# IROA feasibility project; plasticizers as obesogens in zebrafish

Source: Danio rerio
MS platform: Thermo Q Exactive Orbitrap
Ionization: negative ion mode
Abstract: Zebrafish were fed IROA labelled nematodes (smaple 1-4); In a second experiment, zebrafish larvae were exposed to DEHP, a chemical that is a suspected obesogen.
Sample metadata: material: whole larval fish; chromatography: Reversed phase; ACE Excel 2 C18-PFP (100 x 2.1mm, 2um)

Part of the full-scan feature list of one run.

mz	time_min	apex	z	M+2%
336.941	0.63	3.7e4	-	-
129.976	0.63	3.7e4	-	-
470.925	0.63	3.3e4	-	-
199.070	0.63	2.6e4	-	-
289.951	0.63	2.5e4	-	-
392.876	0.63	2.3e4	-	-
390.900	0.63	2.1e4	-	-
238.931	0.64	1.5e5	-	-
114.936	0.64	1.2e5	-	-
349.061	0.64	1.1e5	-	-
378.888	0.64	9.2e4	-	-
720.844	0.64	7.2e4	-	-
485.036	0.64	6.7e4	-	-
553.021	0.64	6.4e4	-	-
116.934	0.64	6.3e4	-	-
510.882	0.64	5.6e4	-	-
578.872	0.64	4.6e4	-	-
519.900	0.64	3.2e4	-	-
250.942	0.64	2.6e4	-	-
763.841	0.64	2.6e4	-	-
924.808	0.64	2.5e4	-	-
516.877	0.64	1.5e5	1	-
584.867	0.64	1.2e5	1	-
790.848	0.64	1.0e5	1	-
446.875	0.64	1.0e5	-	-
417.047	0.64	9.5e4	-	-
281.074	0.64	8.1e4	-	-
490.865	0.64	6.9e4	-	-
558.881	0.64	6.3e4	-	-
244.928	0.64	6.2e4	-	-
856.819	0.64	4.6e4	-	-
756.989	0.64	4.0e4	-	-
692.836	0.64	3.8e4	-	-
772.963	0.64	2.7e4	-	-
824.968	0.64	2.4e4	-	-
630.883	0.64	2.4e4	-	-
860.844	0.64	1.3e5	1	-
722.860	0.64	1.2e5	1	-
652.852	0.64	9.3e4	1	-
766.855	0.64	8.9e4	-	-
621.008	0.64	7.2e4	-	-
199.981	0.64	6.9e4	-	-
858.833	0.64	6.1e4	-	-
760.849	0.64	5.8e4	-	-
668.826	0.64	5.7e4	-	-
688.998	0.64	5.4e4	-	-
479.861	0.64	3.9e4	-	-
690.882	0.64	3.9e4	-	-
506.840	0.64	3.6e4	-	-
300.973	0.64	3.3e4	-	-
918.796	0.64	3.0e4	-	-
596.835	0.64	2.9e4	-	-
624.826	0.64	2.8e4	-	-
940.777	0.64	2.7e4	-	-
733.359	0.64	2.5e4	-	-
568.996	0.64	2.4e4	-	-
195.986	0.64	2.3e4	-	-
759.366	0.64	2.3e4	-	-
142.996	0.64	2.2e4	-	-
186.986	0.64	2.2e4	-	-
551.880	0.64	2.2e4	-	-
151.996	0.64	2.0e4	-	-
876.825	0.65	1.6e5	-	-
670.841	0.65	1.3e5	-	-
928.838	0.65	9.0e4	-	-
944.814	0.65	8.2e4	-	-
834.845	0.65	7.9e4	-	-
800.847	0.65	7.6e4	2	-
514.859	0.65	7.5e4	-	-
155.991	0.65	7.1e4	-	-
804.805	0.65	7.0e4	-	-
732.861	0.65	6.9e4	-	-
892.795	0.65	6.0e4	-	-
758.871	0.65	5.2e4	-	-
445.868	0.65	5.0e4	-	-
582.848	0.65	4.8e4	-	-
292.951	0.65	4.7e4	-	-
646.855	0.65	4.3e4	-	-
697.858	0.65	4.3e4	-	-
850.809	0.65	4.1e4	-	-
841.819	0.65	4.0e4	-	-
884.808	0.65	3.8e4	-	-
926.810	0.65	3.8e4	-	-
773.830	0.65	3.5e4	-	-
748.829	0.65	3.5e4	-	-
512.845	0.65	2.9e4	-	-
113.980	0.65	2.9e4	-	-
368.962	0.65	2.8e4	-	-
767.358	0.65	2.7e4	-	-
274.939	0.65	2.4e4	-	-
894.841	0.65	2.0e4	-	-
534.868	0.65	1.4e5	1	-
602.856	0.65	1.3e5	-	-
738.834	0.65	1.2e5	1	-
774.843	0.65	9.9e4	-	-
806.823	0.65	9.9e4	1	-
396.876	0.65	8.5e4	-	-
698.866	0.65	8.2e4	-	-
874.809	0.65	7.9e4	1	-
442.895	0.65	6.5e4	-	-
140.980	0.65	5.6e4	-	-
826.858	0.65	4.6e4	-	-
868.829	0.65	4.4e4	-	-
280.907	0.65	4.2e4	-	-
890.778	0.65	4.1e4	-	-
902.828	0.65	3.9e4	-	-
167.991	0.65	3.2e4	-	-
482.856	0.65	3.1e4	-	-
574.849	0.65	3.0e4	-	-
712.826	0.65	2.3e4	-	-
756.821	0.65	1.5e5	-	-
538.883	0.65	7.7e4	-	-
782.832	0.65	6.4e4	-	-
842.830	0.65	5.8e4	-	-
960.783	0.65	5.8e4	-	-
394.862	0.65	5.4e4	-	-
942.793	0.65	4.5e4	-	-
754.802	0.65	4.3e4	-	-
816.820	0.65	4.0e4	-	-
618.826	0.65	3.9e4	-	-
872.787	0.65	3.8e4	-	-
622.847	0.65	3.8e4	-	-
799.836	0.65	3.4e4	-	-
704.967	0.65	3.4e4	-	-
945.805	0.65	2.9e4	-	-
225.966	0.65	2.6e4	-	-
501.009	0.65	2.2e4	-	-
269.956	0.65	2.1e4	-	-
196.947	0.66	1.2e5	-	-
398.894	0.66	1.1e5	-	-
824.812	0.66	9.4e4	-	-
416.882	0.66	8.9e4	-	-
348.895	0.66	8.5e4	-	-
350.898	0.66	7.7e4	-	-
184.970	0.66	7.1e4	-	-
462.879	0.66	6.9e4	-	-
600.838	0.66	6.7e4	-	-
356.907	0.66	6.0e4	-	-
736.810	0.66	5.7e4	-	-
706.853	0.66	5.0e4	-	-
822.793	0.66	4.8e4	-	-
426.925	0.66	4.6e4	-	-
328.890	0.66	4.3e4	-	-
462.850	0.66	4.2e4	-	-
636.815	0.66	4.1e4	-	-
746.802	0.66	4.1e4	-	-
798.807	0.66	3.4e4	-	-
666.846	0.66	2.9e4	-	-
636.985	0.66	2.7e4	-	-
737.825	0.66	2.4e4	-	-
322.904	0.66	1.5e5	-	-
440.893	0.66	1.5e5	-	-
464.865	0.66	7.5e4	-	-
532.854	0.66	6.5e4	-	-
686.816	0.66	5.2e4	-	-
418.883	0.66	5.1e4	-	-
306.905	0.66	4.8e4	-	-
530.836	0.66	4.2e4	-	-
550.841	0.66	3.8e4	-	-
486.869	0.66	3.5e4	-	-
561.986	0.66	2.2e4	-	-
328.916	0.66	9.7e4	-	-
358.024	0.66	5.3e4	-	-
662.841	0.66	5.1e4	-	-
406.865	0.66	4.9e4	-	-
426.011	0.66	4.3e4	-	-
312.019	0.66	4.1e4	-	-
610.829	0.66	4.0e4	-	-
298.906	0.66	3.9e4	-	-
358.946	0.66	3.9e4	-	-
100.985	0.66	3.7e4	-	-
206.952	0.66	3.4e4	-	-
814.793	0.66	3.3e4	-	-
474.896	0.66	3.2e4	-	-
493.999	0.66	3.0e4	-	-
680.822	0.66	2.9e4	-	-
665.851	0.66	2.6e4	-	-
632.819	0.66	2.2e4	-	-
403.914	0.66	2.1e4	-	-
290.036	0.67	7.9e4	-	-
526.872	0.67	7.7e4	-	-
270.890	0.67	5.8e4	-	-
456.868	0.67	5.1e4	-	-
594.857	0.67	4.9e4	-	-
342.895	0.67	3.9e4	-	-
380.006	0.67	3.6e4	-	-
511.959	0.67	2.4e4	-	-
202.903	0.67	2.2e4	-	-
307.997	0.67	9.6e4	-	-
78.958	0.67	9.6e4	-	-
266.040	0.67	7.1e4	-	-
366.904	0.67	6.6e4	-	-
375.984	0.67	6.3e4	-	-
443.973	0.67	4.0e4	-	-
445.053	0.67	2.8e4	-	-
454.877	0.67	2.7e4	-	-
244.031	0.67	2.7e4	-	-
126.944	0.67	1.2e5	-	-
298.918	0.67	1.1e5	-	-
240.010	0.67	1.0e5	-	-
199.033	0.67	9.8e4	-	-
270.901	0.67	8.9e4	-	-
309.079	0.67	7.3e4	-	-
300.931	0.67	7.1e4	-	-
304.903	0.67	5.7e4	-	-
377.067	0.67	4.3e4	-	-
207.999	0.67	4.1e4	-	-
144.028	0.67	2.9e4	-	-
142.012	0.67	2.9e4	-	-
166.943	0.67	2.9e4	-	-
166.961	0.67	2.8e4	-	-
300.912	0.67	2.4e4	-	-
176.044	0.67	2.2e4	-	-
121.986	0.67	2.0e4	-	-
276.935	0.68	1.5e5	-	-
216.012	0.68	1.3e5	-	-
432.899	0.68	1.2e5	-	-
284.917	0.68	1.2e5	-	-
290.137	0.68	1.1e5	-	-
223.994	0.68	1.1e5	-	-
238.901	0.68	8.8e4	-	-
236.916	0.68	8.1e4	-	-
180.931	0.68	7.9e4	-	-
170.944	0.68	7.7e4	-	-
114.019	0.68	6.0e4	-	-
544.879	0.68	4.8e4	-	-
214.934	0.68	4.3e4	-	-
291.981	0.68	4.1e4	-	-
285.081	0.68	4.1e4	-	-
223.985	0.68	4.0e4	-	-
246.894	0.68	3.6e4	-	-
74.024	0.68	3.2e4	-	-
184.088	0.68	3.2e4	-	-
244.887	0.68	3.1e4	-	-
180.922	0.68	3.1e4	-	-
218.946	0.68	3.1e4	-	-
238.912	0.68	2.9e4	-	-
246.971	0.68	2.9e4	-	-
260.873	0.68	2.7e4	-	-
297.967	0.68	2.6e4	-	-
243.024	0.68	2.6e4	-	-
222.916	0.68	1.4e5	-	-
232.924	0.68	1.3e5	-	-
212.020	0.68	1.0e5	-	-
244.898	0.68	9.3e4	-	-
224.911	0.68	5.9e4	-	-
163.991	0.68	5.7e4	-	-
173.957	0.68	4.8e4	-	-
274.022	0.68	4.5e4	-	-
292.891	0.68	4.3e4	-	-
293.063	0.68	4.0e4	-	-
278.929	0.68	3.4e4	-	-
378.883	0.68	3.3e4	-	-
251.005	0.68	3.3e4	-	-
370.901	0.68	2.8e4	-	-
118.931	0.68	2.8e4	-	-
191.995	0.68	2.6e4	-	-
136.863	0.68	2.4e4	-	-
236.931	0.68	2.4e4	-	-
560.846	0.68	2.0e4	-	-
344.879	0.68	2.0e4	-	-
140.012	0.68	1.5e5	-	-
266.906	0.68	1.4e5	-	-
328.906	0.68	1.3e5	-	-
136.962	0.68	1.1e5	-	-
140.986	0.68	1.1e5	-	-
222.061	0.68	1.1e5	-	-
310.901	0.68	9.9e4	1	-
268.902	0.68	6.4e4	-	-
189.005	0.68	5.9e4	-	-
370.868	0.68	5.9e4	-	-
113.035	0.68	5.5e4	-	-
234.869	0.68	5.4e4	-	-
224.921	0.68	4.8e4	-	-
202.012	0.68	4.8e4	-	-
252.038	0.68	4.7e4	-	-
448.869	0.68	4.3e4	-	-
204.905	0.68	4.3e4	-	-
456.845	0.68	3.9e4	-	-
324.863	0.68	3.7e4	-	-
351.021	0.68	3.6e4	-	-
256.955	0.68	3.6e4	-	-
352.861	0.68	3.4e4	-	-
371.000	0.68	3.3e4	-	-
386.864	0.68	3.3e4	-	-
236.866	0.68	3.2e4	-	-
102.019	0.68	2.9e4	-	-
296.860	0.68	2.8e4	-	-
233.923	0.68	2.7e4	-	-
508.813	0.68	2.7e4	-	-
218.914	0.68	2.5e4	-	-
273.971	0.68	2.4e4	-	-
226.928	0.68	2.4e4	-	-
510.996	0.68	2.2e4	-	-
127.999	0.68	2.2e4	-	-
206.902	0.68	2.2e4	-	-
260.921	0.68	2.0e4	-	-
142.975	0.69	1.3e5	-	-
136.918	0.69	1.3e5	-	-
98.955	0.69	1.2e5	-	-
88.965	0.69	1.1e5	-	-
336.889	0.69	1.1e5	-	-
156.916	0.69	9.5e4	-	-
241.012	0.69	9.3e4	-	-
391.040	0.69	8.1e4	-	-
74.961	0.69	7.8e4	-	-
150.887	0.69	7.7e4	-	-
332.846	0.69	7.3e4	-	-
152.883	0.69	6.7e4	-	-
276.885	0.69	6.3e4	-	-
270.845	0.69	4.9e4	-	-
394.844	0.69	4.7e4	-	-
316.983	0.69	4.6e4	-	-
334.843	0.69	4.5e4	-	-
76.958	0.69	3.9e4	-	-
378.979	0.69	3.6e4	-	-
115.015	0.69	3.4e4	-	-
236.942	0.69	2.9e4	-	-
79.956	0.69	2.8e4	-	-
478.875	0.69	2.8e4	-	-
366.887	0.69	2.6e4	-	-
350.875	0.69	2.5e4	-	-
197.971	0.69	2.3e4	-	-
256.876	0.69	2.2e4	-	-
448.997	0.69	2.1e4	-	-
174.947	0.69	1.4e5	-	-
353.094	0.69	1.2e5	1	-
89.011	0.69	9.4e4	-	-
170.902	0.69	8.1e4	-	-
252.906	0.69	8.1e4	-	-
234.913	0.69	6.7e4	-	-
209.933	0.69	6.5e4	-	-
181.966	0.69	6.4e4	-	-
424.856	0.69	6.1e4	1	46
426.883	0.69	6.1e4	-	-
108.902	0.69	6.0e4	-	-
329.040	0.69	5.5e4	-	-
434.863	0.69	5.4e4	-	-
228.077	0.69	5.3e4	-	-
364.889	0.69	4.8e4	-	-
275.088	0.69	4.1e4	-	-
146.009	0.69	3.6e4	-	-
97.959	0.69	3.2e4	-	-
138.915	0.69	3.1e4	-	-
237.988	0.69	3.0e4	-	-
164.000	0.69	2.7e4	-	-
243.956	0.69	2.5e4	-	-
408.874	0.69	2.4e4	-	-
253.923	0.69	2.3e4	-	-
230.858	0.69	2.0e4	-	-
263.099	0.69	1.5e5	-	-
271.083	0.69	1.2e5	-	-
235.985	0.69	1.0e5	-	-
243.966	0.69	1.0e5	-	-
390.867	0.69	8.3e4	1	14
244.007	0.69	6.8e4	-	-
356.999	0.69	6.7e4	-	-
262.953	0.69	6.3e4	-	-
412.883	0.69	5.6e4	-	-
349.018	0.69	5.0e4	-	-
312.891	0.69	4.4e4	-	-
369.056	0.69	3.9e4	-	-
307.058	0.69	3.7e4	-	-
88.040	0.69	3.6e4	-	-
467.033	0.69	3.2e4	-	-
211.931	0.69	3.0e4	-	-
489.014	0.69	2.9e4	-	-
484.822	0.69	2.4e4	-	-
183.962	0.69	2.3e4	-	-
299.075	0.69	2.3e4	-	-
167.023	0.69	2.2e4	-	-
251.978	0.69	2.1e4	-	-
130.957	0.70	1.2e5	-	-
292.923	0.70	8.2e4	-	-
87.008	0.70	6.1e4	-	-
400.896	0.70	5.5e4	-	-
341.944	0.70	3.1e4	-	-
312.025	0.70	2.9e4	-	-
231.956	0.70	2.2e4	-	-
383.192	0.70	2.2e4	-	-
221.984	0.70	1.4e5	-	-
206.870	0.70	1.0e5	-	-
251.989	0.70	1.0e5	-	-
218.078	0.70	5.9e4	-	-
245.057	0.70	3.8e4	-	-
322.889	0.70	3.7e4	-	-
115.004	0.70	3.6e4	-	-
430.834	0.70	2.8e4	-	-
214.002	0.70	2.5e4	-	-
401.897	0.70	2.4e4	-	-
120.002	0.70	2.0e4	-	-
189.989	0.71	1.1e5	-	-
134.993	0.71	1.1e5	-	-
230.006	0.71	7.5e4	-	-
318.975	0.71	6.2e4	-	-
268.870	0.71	4.1e4	-	-
193.035	0.71	3.7e4	-	-
90.018	0.71	3.1e4	-	-
222.842	0.71	2.4e4	-	-
201.051	0.71	2.2e4	-	-
